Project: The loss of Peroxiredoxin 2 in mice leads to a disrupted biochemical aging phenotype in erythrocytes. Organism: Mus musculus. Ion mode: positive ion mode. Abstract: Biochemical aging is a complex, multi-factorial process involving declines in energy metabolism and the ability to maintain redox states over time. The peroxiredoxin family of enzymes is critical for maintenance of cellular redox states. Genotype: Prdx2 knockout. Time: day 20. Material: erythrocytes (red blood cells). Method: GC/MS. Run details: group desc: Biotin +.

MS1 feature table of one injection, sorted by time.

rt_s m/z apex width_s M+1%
941 430.1 9.6e4 3 -
942 205.1 1.9e5 9 -
942 415.1 1.3e5 5 -
942 95.1 6.5e4 6 -
942 265.1 1.5e5 8 -
942 190.1 8.6e4 5 -
942 102.5 7.1e4 3 -
942 328.1 9.0e4 4 -
942 103.0 8.9e4 5 -
942 219.1 1.2e5 1 -
942 71.1 6.5e4 2 -
943 355.1 1.9e5 10 -
943 280.2 1.5e5 2 -
943 399.2 6.5e4 2 -
943 117.0 1.0e5 2 15
944 194.1 7.4e4 5 -
944 340.0 6.7e4 7 -
944 266.1 9.2e4 2 -
944 176.4 8.2e4 2 -
945 146.1 1.2e5 2 -
945 210.2 9.5e4 1 -
945 253.1 8.0e4 3 -
945 344.1 7.6e4 3 -
945 160.9 7.6e4 1 -
945 132.2 6.7e4 2 -
946 131.0 8.9e4 2 -
946 71.7 8.1e4 3 -
946 195.1 7.6e4 1 -
946 129.1 8.4e4 3 -
946 203.0 6.5e4 2 -
946 340.5 2.3e5 1 -
946 96.1 2.7e5 5 -
946 72.2 2.3e5 2 -
947 279.9 9.0e4 1 -
947 97.3 7.8e4 1 -
947 269.3 7.1e4 2 -
947 357.2 7.3e4 4 -
947 329.0 7.7e4 2 -
947 428.9 2.0e5 2 -
947 190.7 1.7e5 1 -
947 343.1 1.7e5 7 -
947 132.6 1.5e5 2 -
947 145.9 8.7e4 2 -
947 503.2 7.1e4 1 -
948 283.2 3.1e5 7 -
948 210.4 7.0e4 2 -
948 177.1 1.3e5 2 -
948 204.4 1.0e5 6 -
948 163.1 8.8e4 2 -
948 269.1 8.2e4 4 -
948 399.1 8.7e4 5 30
948 146.6 2.9e5 1 -
948 179.2 8.1e4 2 -
948 145.4 8.0e4 1 -
949 339.9 8.0e4 5 -
949 431.1 7.9e4 5 -
949 96.8 7.9e4 3 -
949 221.1 2.1e5 3 -
949 325.9 1.2e5 6 -
950 132.3 9.3e4 2 -
950 134.7 7.9e4 2 -
950 103.1 7.2e4 4 -
950 145.0 6.8e4 2 -
950 414.4 7.3e4 1 -
951 401.1 1.1e5 2 -
951 146.0 7.4e4 6 -
952 327.0 2.2e5 8 -
952 194.0 9.5e4 2 -
952 77.1 7.0e4 1 -
952 87.3 6.5e4 2 -
952 295.1 7.2e4 4 -
952 72.2 2.2e5 3 -
952 204.9 1.7e5 4 -
952 357.3 8.2e4 1 -
953 135.1 1.3e5 1 -
953 194.1 7.2e4 4 -
953 205.4 2.1e5 4 -
953 339.2 8.4e4 1 -
953 71.1 8.0e4 3 -
953 95.4 1.2e5 1 -
953 327.8 1.2e5 2 -
953 116.8 1.1e5 3 -
953 162.9 8.1e4 5 -
953 220.1 7.3e4 1 -
953 268.1 8.5e4 3 -
954 146.4 1.1e5 2 -
954 128.8 7.9e4 1 -
954 203.0 7.8e4 4 -
954 134.1 6.8e4 1 -
954 221.3 1.6e5 1 -
954 178.1 6.7e4 2 -
954 310.6 1.7e5 1 -
954 249.1 1.3e5 9 -
954 312.4 1.2e5 4 -
954 131.2 8.2e4 1 -
955 197.2 8.9e4 2 -
955 326.2 8.8e4 2 -
955 266.1 8.4e4 4 -
955 401.1 8.3e4 4 -
955 430.3 8.7e4 1 -
955 102.9 8.6e4 2 -
955 81.0 8.2e4 2 -
955 121.1 8.0e4 3 -
955 95.5 1.2e5 2 -
955 324.6 1.1e5 3 -
955 129.2 9.9e4 3 -
956 253.1 6.9e4 3 -
956 340.2 1.1e5 5 -
956 295.3 7.7e4 2 -
956 118.8 6.6e4 4 -
956 429.1 2.0e5 5 -
956 326.7 1.7e5 4 -
956 279.5 9.9e4 2 -
956 119.1 9.8e4 5 -
956 329.3 6.5e4 2 31
956 70.1 6.4e4 1 -
956 149.1 1.4e5 2 -
956 416.5 8.4e4 2 -
957 399.1 1.2e5 3 -
957 248.8 8.4e4 3 -
957 204.4 1.1e5 4 -
957 294.5 8.1e4 2 -
957 57.1 1.5e5 2 -
957 280.2 1.4e5 3 -
957 357.2 8.2e4 2 -
958 355.3 1.4e5 1 -
958 647.5 7.2e4 1 -
958 176.7 8.7e4 1 -
958 196.9 7.6e4 2 -
958 132.2 8.2e4 1 -
958 339.3 7.3e4 3 -
958 354.6 9.0e4 2 -
958 210.0 8.9e4 3 -
958 117.1 8.3e4 3 -
959 78.2 7.0e4 2 -
959 415.4 6.9e4 1 -
959 309.0 9.0e4 2 -
959 134.1 8.3e4 4 -
959 297.2 7.1e4 2 -
959 128.6 6.8e4 1 -
959 72.2 2.5e5 3 -
959 219.1 8.3e4 3 -
960 204.9 1.4e5 2 -
960 278.4 9.3e4 1 -
960 310.3 1.2e5 2 -
960 430.2 1.0e5 5 -
960 97.0 7.5e4 5 -
960 81.2 7.0e4 3 -
960 328.1 6.9e4 4 -
960 431.1 7.5e4 3 -
960 55.1 8.3e4 4 -
960 71.3 7.9e4 2 -
961 195.1 7.7e4 3 -
961 204.4 1.5e5 2 -
961 399.2 7.8e4 1 -
961 279.5 7.7e4 3 -
961 77.2 6.6e4 1 -
961 220.3 6.6e4 2 -
962 265.0 1.5e5 4 -
962 251.1 1.0e5 3 -
962 93.2 7.3e4 1 -
962 132.4 9.3e4 5 -
962 430.8 7.6e4 3 -
962 81.1 6.5e4 1 -
962 326.0 1.1e5 4 -
962 71.4 9.0e4 2 -
962 503.2 7.2e4 2 -
962 210.1 6.9e4 3 -
963 135.1 1.5e5 5 -
963 429.9 8.5e4 3 -
963 279.7 8.4e4 3 -
963 222.1 8.1e4 3 -
963 177.3 7.3e4 2 -
963 95.1 6.5e4 2 -
963 131.3 6.8e4 2 -
963 118.4 6.8e4 2 -
964 148.4 1.5e5 2 -
964 278.9 8.7e4 1 -
964 205.9 2.5e5 8 -
964 401.1 8.6e4 1 -
964 285.2 6.8e4 1 -
965 131.1 8.2e4 9 -
965 269.1 8.1e4 3 29
965 416.1 7.9e4 1 -
965 400.5 7.6e4 3 -
965 190.1 6.6e4 3 -
965 249.1 1.2e5 7 -
965 163.2 9.6e4 2 -
965 339.0 7.0e4 2 -
965 149.4 8.1e4 4 -
966 72.3 2.7e5 1 -
966 325.1 2.2e5 4 -
966 328.2 7.3e4 2 -
967 146.4 1.9e5 3 -
967 134.7 6.6e4 2 -
967 430.2 9.5e4 5 -
967 197.1 7.3e4 3 -
967 253.0 6.6e4 2 -
967 71.1 6.8e4 2 -
967 177.1 1.4e5 4 -
967 253.2 9.5e4 4 -
967 295.1 6.5e4 5 -
968 194.1 9.6e4 2 -
968 205.2 1.9e5 3 -
968 80.8 7.3e4 2 -
968 339.1 6.8e4 2 -
968 340.3 1.2e5 1 -
968 220.8 9.8e4 2 -
968 117.2 7.4e4 1 -
968 219.0 7.0e4 3 -
969 254.2 6.8e4 3 -
969 61.0 6.4e4 1 -
969 204.2 7.1e4 2 -
969 190.0 6.5e4 2 -
969 177.1 1.2e5 3 -
969 357.1 9.2e4 1 -
969 339.7 9.1e4 2 -
969 134.7 8.5e4 1 -
969 326.8 1.5e5 4 -
970 192.6 9.4e4 2 -
970 295.2 7.1e4 1 -
970 328.1 6.8e4 2 -
970 72.1 1.4e5 2 -
970 146.0 8.8e4 2 -
970 415.4 7.0e4 2 -
970 284.2 1.1e5 2 -
970 356.1 1.1e5 1 -
970 69.2 7.2e4 1 -
970 269.1 1.2e5 1 -
970 268.1 7.6e4 3 -
971 329.2 8.0e4 1 -
971 399.0 9.4e4 2 -
971 117.0 8.0e4 3 -
971 503.0 7.2e4 2 39
971 431.2 7.1e4 7 -
972 133.6 7.1e4 2 -
972 222.8 7.0e4 3 14
972 91.1 7.0e4 2 -
972 340.1 6.9e4 2 -
972 117.2 7.5e4 1 -
973 204.2 9.0e4 3 -
973 354.6 8.9e4 2 -
973 429.8 8.3e4 2 -
973 194.1 7.2e4 6 -
973 163.2 7.6e4 1 -
973 95.4 9.0e4 3 -
974 340.3 9.7e4 3 -
974 265.1 1.7e5 5 -
974 190.0 7.0e4 5 -
974 428.3 6.7e4 2 -
974 279.2 1.0e5 4 -
975 163.0 9.4e4 2 -
975 103.0 7.2e4 5 -
975 203.2 7.1e4 6 -
975 65.6 6.5e4 1 -
975 206.0 3.1e5 4 -
975 415.1 1.2e5 4 -
975 357.2 1.0e5 1 -
975 115.1 6.9e4 2 -
975 148.1 1.9e5 1 -
976 356.2 1.1e5 2 -
976 339.8 1.0e5 2 -
976 72.4 2.6e5 6 -
976 210.2 9.5e4 4 -
976 266.2 9.5e4 2 -
976 295.2 9.3e4 1 -
976 55.1 8.2e4 4 -
976 71.0 6.6e4 1 -
976 178.1 6.5e4 2 -
977 192.2 1.9e5 5 -
977 415.7 7.4e4 4 -
977 416.1 6.7e4 5 -
977 251.1 1.2e5 3 -
977 197.3 6.7e4 2 -
977 264.9 1.6e5 1 -
977 248.8 6.6e4 5 -
978 328.0 7.9e4 3 -
978 132.1 7.6e4 1 -
978 189.1 6.4e4 5 -
978 130.7 7.1e4 2 -
978 149.1 1.2e5 3 16
978 399.1 1.1e5 3 -
978 253.1 7.6e4 11 -
978 59.3 7.4e4 1 -
979 222.2 8.5e4 3 -
979 179.2 7.3e4 2 -
979 195.1 7.8e4 2 -
979 430.1 1.2e5 1 -
979 269.2 8.0e4 1 -
979 339.1 7.0e4 2 -
979 264.8 1.0e5 2 -
979 131.1 8.2e4 3 -
980 69.0 6.5e4 3 -
980 191.2 3.0e5 2 -
980 134.1 7.5e4 4 -
980 417.1 6.4e4 3 19
981 115.0 7.1e4 2 -
981 77.1 6.8e4 6 -
981 204.6 1.3e5 4 -
981 329.1 7.9e4 1 -
981 267.1 2.6e5 14 -
981 401.1 8.1e4 2 -
981 148.5 6.8e4 3 -
981 176.4 6.7e4 3 -
981 249.1 1.4e5 2 -
981 132.3 6.4e4 2 -
982 429.4 1.0e5 2 -
982 132.9 2.3e5 2 -
982 269.1 8.1e4 1 -
982 284.1 7.0e4 2 -
982 190.3 6.7e4 1 -
983 280.5 2.3e5 1 -
983 310.5 1.0e5 2 -
983 129.2 9.7e4 2 -
983 57.3 8.9e4 1 -
983 326.0 8.0e4 2 -
983 430.6 6.5e4 2 -
983 126.2 6.5e4 1 -
983 312.3 3.0e5 1 35
983 222.1 8.6e4 2 -
983 81.2 7.0e4 2 -
983 309.6 7.0e4 1 -
984 131.1 1.2e5 1 -
984 356.1 1.1e5 2 -
984 279.8 9.6e4 1 -
984 149.0 8.5e4 1 -
984 95.2 1.1e5 3 -
984 192.0 1.1e5 3 -
984 415.1 1.0e5 2 -
984 117.2 7.0e4 3 -
984 128.8 9.3e4 2 -
984 190.1 8.8e4 1 -
984 429.1 2.0e5 9 -
985 219.0 1.0e5 1 -
985 97.0 8.2e4 4 -
985 219.4 6.6e4 2 -
985 72.4 2.7e5 2 -
985 327.2 1.3e5 4 -
985 119.0 1.1e5 4 -
985 309.5 8.2e4 1 -
986 145.3 8.4e4 2 -
986 269.1 7.8e4 1 -
986 205.9 1.9e5 1 -
986 354.7 9.8e4 1 -
986 279.6 8.6e4 2 -
986 87.2 6.9e4 2 -
986 189.7 6.8e4 1 -
987 339.2 6.8e4 1 -
987 190.6 1.3e5 3 -
987 356.6 1.1e5 1 -
987 115.0 6.5e4 1 -
987 430.2 8.0e4 1 -
987 218.9 7.3e4 2 -
988 253.1 8.2e4 5 -
988 176.2 8.4e4 2 -
988 210.2 7.9e4 1 -
988 81.3 6.5e4 1 -
988 264.8 1.2e5 2 -
988 146.2 1.1e5 1 -
988 249.1 1.1e5 6 -
988 269.2 8.4e4 1 -
988 197.3 8.0e4 1 -
988 278.8 7.2e4 3 -
988 188.8 6.4e4 2 -
989 117.9 7.0e4 1 -
989 78.9 6.5e4 3 -
989 340.1 9.5e4 4 -
989 131.1 9.7e4 1 -
989 356.2 9.3e4 2 -
989 279.2 8.0e4 3 -
989 71.3 7.5e4 2 -
989 117.0 6.8e4 7 -
990 146.6 2.6e5 2 -
990 177.1 1.5e5 2 -
990 340.5 2.0e5 1 -
990 87.4 7.2e4 1 -
991 72.2 1.3e5 3 -
991 253.3 7.5e4 1 -
991 219.2 7.4e4 1 -
991 398.9 7.1e4 2 43
991 96.7 6.9e4 2 -
991 194.2 1.1e5 7 -
991 203.4 8.5e4 2 -
991 429.1 2.4e5 2 -
992 66.0 7.3e4 2 -
992 223.1 6.4e4 2 -
992 131.1 8.1e4 5 -
992 266.0 7.3e4 2 -
992 145.3 8.3e4 4 -
992 431.0 7.0e4 2 -
993 280.0 1.1e5 3 -
993 220.5 9.9e4 3 -
993 129.1 7.0e4 2 -
993 265.0 1.8e5 3 -
993 204.5 1.1e5 2 -
993 96.8 1.0e5 2 -
993 339.5 7.7e4 2 -
993 162.8 7.3e4 2 -
993 103.0 8.5e4 2 -
993 324.4 7.0e4 3 -
